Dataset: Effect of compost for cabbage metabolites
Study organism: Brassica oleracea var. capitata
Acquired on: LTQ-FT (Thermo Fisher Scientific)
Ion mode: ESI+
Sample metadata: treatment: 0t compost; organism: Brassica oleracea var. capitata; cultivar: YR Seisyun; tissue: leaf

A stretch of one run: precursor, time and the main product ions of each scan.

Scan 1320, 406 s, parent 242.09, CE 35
m=110.21 h=6 | m=152.16 h=6 | m=156.22 h=6 | m=180.16 h=14 | m=188.97 h=14 | m=198.18 h=32 | m=206.00 h=4 | m=206.98 h=12 | m=224.06 h=100 | m=225.04 h=43

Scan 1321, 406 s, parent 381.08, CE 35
m=201.08 h=7 | m=219.12 h=8 | m=311.92 h=32 | m=312.95 h=100

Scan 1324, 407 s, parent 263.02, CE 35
m=84.21 h=4 | m=129.24 h=5 | m=130.15 h=10 | m=134.18 h=20 | m=147.14 h=18 | m=148.12 h=12 | m=148.92 h=3 | m=180.18 h=3 | m=185.21 h=13 | m=187.28 h=2 | m=203.10 h=5 | m=209.08 h=6 | m=217.19 h=24 | m=227.13 h=46 | m=228.10 h=8 | m=231.22 h=3 | m=245.08 h=100 | m=246.16 h=5

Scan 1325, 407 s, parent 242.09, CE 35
m=110.18 h=4 | m=152.25 h=6 | m=156.21 h=4 | m=180.12 h=9 | m=188.97 h=13 | m=198.12 h=24 | m=206.30 h=5 | m=206.94 h=11 | m=224.09 h=100 | m=224.96 h=33

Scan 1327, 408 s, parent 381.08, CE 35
m=201.01 h=6 | m=219.15 h=10 | m=312.07 h=40 | m=312.96 h=100

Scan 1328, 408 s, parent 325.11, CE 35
m=212.26 h=3 | m=268.19 h=100 | m=269.20 h=27 | m=288.96 h=4 | m=306.95 h=4

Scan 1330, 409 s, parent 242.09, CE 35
m=110.19 h=4 | m=152.18 h=6 | m=156.19 h=4 | m=180.21 h=9 | m=188.99 h=14 | m=198.17 h=21 | m=206.34 h=4 | m=207.01 h=13 | m=224.06 h=100 | m=224.99 h=41

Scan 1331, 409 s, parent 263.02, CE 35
m=84.14 h=2 | m=116.05 h=5 | m=129.24 h=10 | m=130.18 h=16 | m=134.28 h=11 | m=147.17 h=8 | m=148.21 h=9 | m=185.11 h=7 | m=199.06 h=7 | m=203.21 h=2 | m=209.05 h=6 | m=209.93 h=2 | m=217.16 h=25 | m=227.07 h=29 | m=227.97 h=12 | m=245.01 h=100 | m=246.21 h=5

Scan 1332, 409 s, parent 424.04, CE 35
m=182.04 h=17 | m=225.34 h=11 | m=242.36 h=20 | m=252.27 h=20 | m=277.04 h=10 | m=277.90 h=10 | m=294.10 h=7 | m=295.09 h=19 | m=303.08 h=11 | m=308.07 h=77 | m=321.27 h=11 | m=343.74 h=100 | m=344.40 h=26 | m=356.23 h=12 | m=394.23 h=10 | m=405.34 h=10 | m=406.25 h=33 | m=407.33 h=9

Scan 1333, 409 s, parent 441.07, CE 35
m=134.23 h=9 | m=191.23 h=12 | m=247.28 h=24 | m=271.49 h=13 | m=295.04 h=9 | m=301.05 h=17 | m=309.17 h=16 | m=312.05 h=100 | m=318.96 h=26 | m=320.18 h=19 | m=321.01 h=8 | m=339.99 h=21 | m=343.72 h=17 | m=360.03 h=8 | m=384.76 h=9 | m=409.30 h=15 | m=423.10 h=63 | m=423.87 h=81

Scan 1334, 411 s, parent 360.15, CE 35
m=119.02 h=24 | m=148.96 h=26 | m=190.06 h=19 | m=198.07 h=49 | m=226.38 h=98 | m=244.19 h=46 | m=246.13 h=42 | m=263.30 h=28 | m=270.28 h=33 | m=300.03 h=68 | m=300.98 h=27 | m=304.20 h=45 | m=313.99 h=28 | m=325.33 h=79 | m=333.04 h=22 | m=341.32 h=30 | m=343.37 h=100 | m=345.00 h=31

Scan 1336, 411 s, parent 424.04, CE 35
m=182.01 h=100 | m=343.30 h=62 | m=343.94 h=92 | m=407.18 h=17

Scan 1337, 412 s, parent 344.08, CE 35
m=118.07 h=29 | m=132.18 h=8 | m=182.05 h=100 | m=311.01 h=16 | m=326.12 h=3

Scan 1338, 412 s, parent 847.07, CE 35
m=294.37 h=15 | m=339.47 h=19 | m=346.35 h=54 | m=424.47 h=20 | m=773.08 h=100 | m=824.03 h=21

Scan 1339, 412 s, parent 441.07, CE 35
m=179.24 h=5 | m=263.05 h=4 | m=288.38 h=11 | m=291.99 h=4 | m=294.51 h=4 | m=302.24 h=4 | m=309.10 h=5 | m=311.19 h=5 | m=312.11 h=19 | m=343.85 h=77 | m=357.03 h=4 | m=358.84 h=5 | m=360.30 h=3 | m=366.57 h=6 | m=377.22 h=22 | m=393.98 h=4 | m=422.30 h=8 | m=423.66 h=100

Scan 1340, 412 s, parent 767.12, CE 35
m=308.07 h=48 | m=329.14 h=70 | m=342.32 h=78 | m=343.25 h=37 | m=344.12 h=24 | m=423.48 h=37 | m=472.40 h=59 | m=563.32 h=100 | m=635.33 h=22 | m=686.97 h=55

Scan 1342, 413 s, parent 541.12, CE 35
m=182.22 h=7 | m=242.97 h=9 | m=322.34 h=12 | m=339.06 h=32 | m=344.03 h=100 | m=372.33 h=14 | m=378.78 h=39 | m=423.91 h=7 | m=459.99 h=14 | m=460.83 h=52 | m=480.16 h=7 | m=487.19 h=4

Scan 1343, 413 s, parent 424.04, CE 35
m=213.03 h=10 | m=295.06 h=8 | m=343.73 h=42 | m=406.50 h=34 | m=423.68 h=100

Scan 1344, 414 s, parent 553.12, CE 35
m=311.13 h=46 | m=401.90 h=9 | m=472.90 h=100 | m=499.26 h=43 | m=500.12 h=41 | m=534.41 h=72 | m=535.05 h=41

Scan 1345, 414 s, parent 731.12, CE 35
m=306.12 h=3 | m=308.06 h=100 | m=344.05 h=3 | m=369.55 h=3 | m=470.13 h=3 | m=540.47 h=7 | m=650.67 h=69 | m=668.85 h=3 | m=703.23 h=4

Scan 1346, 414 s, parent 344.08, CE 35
m=118.17 h=28 | m=132.03 h=8 | m=150.16 h=3 | m=182.09 h=100 | m=262.16 h=3 | m=311.05 h=13 | m=326.21 h=4

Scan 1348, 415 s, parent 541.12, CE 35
m=182.26 h=8 | m=243.13 h=32 | m=322.46 h=9 | m=344.00 h=100 | m=411.87 h=41 | m=412.50 h=11 | m=424.09 h=11 | m=460.49 h=87 | m=505.30 h=9 | m=522.45 h=70

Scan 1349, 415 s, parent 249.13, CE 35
m=72.28 h=3 | m=118.12 h=100

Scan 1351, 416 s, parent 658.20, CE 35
m=245.06 h=15 | m=259.12 h=14 | m=270.57 h=50 | m=300.13 h=30 | m=380.73 h=16 | m=398.23 h=10 | m=477.84 h=100 | m=536.50 h=40 | m=613.97 h=60 | m=639.37 h=38 | m=640.60 h=25

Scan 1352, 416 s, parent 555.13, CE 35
m=196.15 h=2 | m=271.13 h=14 | m=294.15 h=16 | m=357.99 h=100 | m=369.66 h=10 | m=392.85 h=6 | m=417.41 h=6 | m=426.22 h=10 | m=437.90 h=33 | m=474.14 h=4 | m=490.14 h=12 | m=523.00 h=7 | m=537.48 h=16 | m=538.36 h=9 | m=543.05 h=9

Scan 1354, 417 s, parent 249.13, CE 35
m=72.24 h=3 | m=118.09 h=100 | m=173.12 h=2

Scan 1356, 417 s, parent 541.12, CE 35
m=182.05 h=16 | m=199.52 h=14 | m=209.89 h=19 | m=211.18 h=10 | m=243.16 h=18 | m=256.39 h=23 | m=305.33 h=8 | m=322.18 h=12 | m=339.14 h=100 | m=343.96 h=46 | m=351.08 h=12 | m=372.09 h=25 | m=379.02 h=20 | m=412.10 h=25 | m=460.29 h=16 | m=460.89 h=56 | m=494.92 h=7 | m=523.77 h=54

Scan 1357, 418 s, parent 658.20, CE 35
m=244.67 h=7 | m=283.97 h=4 | m=316.00 h=4 | m=333.05 h=5 | m=380.06 h=6 | m=397.09 h=5 | m=397.92 h=9 | m=428.77 h=5 | m=437.14 h=5 | m=448.17 h=7 | m=462.16 h=3 | m=463.91 h=4 | m=467.04 h=10 | m=477.30 h=8 | m=477.91 h=100 | m=482.09 h=4 | m=526.92 h=5 | m=622.46 h=3

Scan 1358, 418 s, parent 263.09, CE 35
m=118.11 h=100 | m=129.21 h=3 | m=130.19 h=5 | m=132.10 h=71 | m=134.14 h=3 | m=146.18 h=71 | m=147.18 h=2 | m=217.08 h=3 | m=227.06 h=7 | m=228.04 h=18 | m=245.02 h=41 | m=246.05 h=12

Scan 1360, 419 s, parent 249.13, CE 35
m=72.28 h=3 | m=118.12 h=100 | m=172.95 h=5
